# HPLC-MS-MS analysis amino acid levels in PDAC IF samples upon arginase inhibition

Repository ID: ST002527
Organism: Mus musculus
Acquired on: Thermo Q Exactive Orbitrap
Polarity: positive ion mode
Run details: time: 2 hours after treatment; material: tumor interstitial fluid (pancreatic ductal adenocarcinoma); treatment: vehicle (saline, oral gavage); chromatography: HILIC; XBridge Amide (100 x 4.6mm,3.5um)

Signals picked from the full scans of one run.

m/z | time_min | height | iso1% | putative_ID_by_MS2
74.060 | 10.30 | 1.7e6 | - |
242.961 | 10.30 | 1.6e6 | 6 |
296.065 | 10.30 | 1.1e6 | - |
78.956 | 10.30 | 1.1e6 | - |
142.948 | 10.30 | 1.0e6 | - |
106.971 | 10.30 | 1.0e6 | - |
280.091 | 10.30 | 9.9e5 | - |
144.927 | 10.32 | 3.7e6 | 1 |
118.086 | 10.32 | 1.7e6 | - | C5H12NO2+
112.087 | 10.35 | 3.6e6 | 5 |
164.008 | 10.35 | 2.8e6 | - |
114.066 | 10.35 | 2.4e6 | - |
203.223 | 10.35 | 2.3e6 | 10 |
142.026 | 10.37 | 6.9e6 | - |
222.005 | 10.37 | 1.1e6 | 6 |
104.107 | 10.47 | 2.8e6 | - |
83.060 | 10.50 | 4.5e6 | - |
129.102 | 10.50 | 1.9e6 | 5 |
118.086 | 10.55 | 1.8e6 | - | C5H12NO2+
64.016 | 10.57 | 7.1e6 | - |
83.060 | 10.60 | 4.2e6 | - |
206.055 | 10.65 | 4.4e6 | 5 |
118.086 | 10.65 | 1.9e6 | - | C5H12NO2+
64.016 | 10.70 | 3.7e6 | - |
118.086 | 10.78 | 1.7e6 | - | C5H12NO2+
120.966 | 10.98 | 1.6e6 | - |
79.990 | 10.98 | 9.4e5 | - |
222.029 | 11.00 | 1.7e6 | - |
181.028 | 11.05 | 4.1e6 | - |
184.073 | 11.10 | 2.1e7 | 5 | C5H15NO4P+
90.055 | 11.31 | 1.9e6 | - |
120.966 | 11.39 | 9.6e5 | - |
83.060 | 11.44 | 3.5e6 | - |
203.150 | 11.71 | 6.2e6 | 8 | C8H19N4O2+
64.016 | 11.71 | 2.5e6 | - |
75.076 | 11.71 | 2.4e6 | - |
104.107 | 11.71 | 1.9e6 | - |
79.990 | 11.71 | 1.0e6 | 2 |
83.060 | 11.74 | 4.3e6 | - |
90.055 | 11.74 | 1.9e6 | - |
121.081 | 11.79 | 1.9e6 | - |
75.076 | 11.87 | 4.2e6 | - |
60.045 | 11.87 | 9.1e5 | - |
133.097 | 11.91 | 1.0e7 | 5 |
140.108 | 11.94 | 1.8e8 | 0 |
122.084 | 11.94 | 6.1e7 | 0 |
122.097 | 11.94 | 2.3e7 | - |
139.105 | 11.94 | 6.5e6 | - |
75.076 | 11.94 | 4.9e6 | - |
116.070 | 11.94 | 4.9e6 | - | C5H10NO2+
121.081 | 11.94 | 2.1e6 | - |
139.111 | 11.94 | 1.8e6 | - |
115.086 | 11.94 | 1.4e6 | 5 |
279.208 | 11.94 | 1.1e6 | - |
246.181 | 11.99 | 2.5e6 | 11 |
118.086 | 11.99 | 1.8e6 | - |
191.139 | 11.99 | 9.6e5 | 9 |
64.016 | 12.01 | 1.4e6 | - |
140.112 | 12.01 | 9.4e5 | - |
357.249 | 12.11 | 1.0e6 | 17 |
83.060 | 12.13 | 3.8e6 | - |
185.127 | 12.16 | 3.9e7 | - |
137.103 | 12.16 | 1.7e6 | - |
175.119 | 12.18 | 2.9e6 | 6 | Arginine, C6H14N4O2 [M+H]+
147.113 | 12.21 | 2.3e7 | 7 |
155.127 | 12.21 | 1.3e7 | - |
189.159 | 12.21 | 9.0e6 | 9 |
130.086 | 12.23 | 6.7e6 | 5 | C6H12NO2+
161.128 | 12.23 | 4.1e6 | 7 |
75.076 | 12.23 | 4.0e6 | - |
184.124 | 12.23 | 1.8e6 | - |
114.066 | 12.33 | 2.3e6 | - |
90.055 | 12.33 | 1.9e6 | - |
118.086 | 12.33 | 1.8e6 | - | C5H12NO2+
83.060 | 12.66 | 3.6e6 | - |
90.055 | 12.73 | 1.7e6 | - |
122.084 | 13.14 | 3.4e6 | - |
74.060 | 13.37 | 1.3e6 | - |
118.086 | 13.42 | 1.6e6 | - | C5H12NO2+
83.060 | 13.55 | 4.2e6 | - |
90.055 | 13.60 | 1.5e6 | - |
118.086 | 13.62 | 1.6e6 | - | C5H12NO2+
114.066 | 13.65 | 1.6e6 | - | C4H8N3O+
83.060 | 13.78 | 4.1e6 | - |
181.028 | 13.96 | 3.3e6 | - |
83.060 | 14.03 | 4.5e6 | - |
74.060 | 14.08 | 1.3e6 | - |
83.060 | 14.13 | 4.8e6 | - |
79.990 | 14.46 | 1.0e6 | - |
83.060 | 14.49 | 5.5e6 | - |
83.060 | 14.74 | 4.9e6 | - |
79.990 | 14.77 | 9.9e5 | - |
74.096 | 14.87 | 9.7e5 | - |
60.045 | 14.94 | 1.5e6 | - |
